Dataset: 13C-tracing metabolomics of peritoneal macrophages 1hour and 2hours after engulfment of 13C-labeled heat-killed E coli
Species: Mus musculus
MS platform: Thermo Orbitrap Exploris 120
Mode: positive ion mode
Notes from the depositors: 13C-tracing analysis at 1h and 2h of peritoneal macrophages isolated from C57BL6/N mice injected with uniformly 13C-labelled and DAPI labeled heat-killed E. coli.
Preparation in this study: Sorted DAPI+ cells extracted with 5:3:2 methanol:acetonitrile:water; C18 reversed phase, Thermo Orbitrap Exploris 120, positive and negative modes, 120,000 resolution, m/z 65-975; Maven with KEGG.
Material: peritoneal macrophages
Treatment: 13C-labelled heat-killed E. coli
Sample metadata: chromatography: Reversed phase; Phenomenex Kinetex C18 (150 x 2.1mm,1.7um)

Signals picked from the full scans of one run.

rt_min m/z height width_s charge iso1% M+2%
2.18 536.416 8.5e4 2 - - -
2.18 651.484 8.2e4 3 - - -
2.18 798.628 6.0e4 4 - - -
2.19 414.358 3.3e5 3 1 30 -
2.19 151.098 2.2e5 3 - - -
2.19 337.105 1.3e5 2 - - -
2.19 297.242 9.7e4 20 - - -
2.19 615.071 9.6e4 2 - - -
2.19 492.390 9.0e4 1 - - -
2.19 787.668 9.0e4 19 - - -
2.19 195.123 8.2e4 2 - - -
2.19 191.179 5.9e4 2 - - -
2.19 657.326 5.7e4 2 - - -
2.19 464.358 1.1e6 2 1 24 -
2.19 420.332 7.1e5 2 1 25 -
2.19 469.314 4.4e5 2 1 28 -
2.19 376.306 4.0e5 2 1 24 -
2.19 381.261 2.7e5 2 1 28 -
2.19 302.233 1.2e5 2 - - -
2.19 448.363 1.1e5 3 - - -
2.19 404.337 7.8e4 1 - - -
2.19 798.541 7.1e4 6 - - -
2.19 837.547 6.7e4 4 - - -
2.19 227.201 5.9e4 2 - - -
2.20 425.288 3.3e5 2 1 24 -
2.20 307.188 2.3e5 2 - - -
2.20 110.522 1.4e5 2 - - -
2.20 544.340 8.6e5 4 1 28 -
2.20 140.082 5.8e5 5 - - -
2.20 568.340 2.7e5 2 1 34 -
2.20 76.039 2.1e5 4 - - -
2.20 103.087 1.9e5 7 - - -
2.20 619.438 1.1e5 5 - - -
2.20 85.040 1.0e5 3 - - -
2.20 469.371 7.9e4 1 - - -
2.20 590.322 7.2e4 2 - - -
2.20 81.595 7.1e4 2 - - -
2.20 789.611 6.4e4 18 - - -
2.20 756.552 1.1e6 35 - - -
2.20 810.602 8.3e5 24 - - -
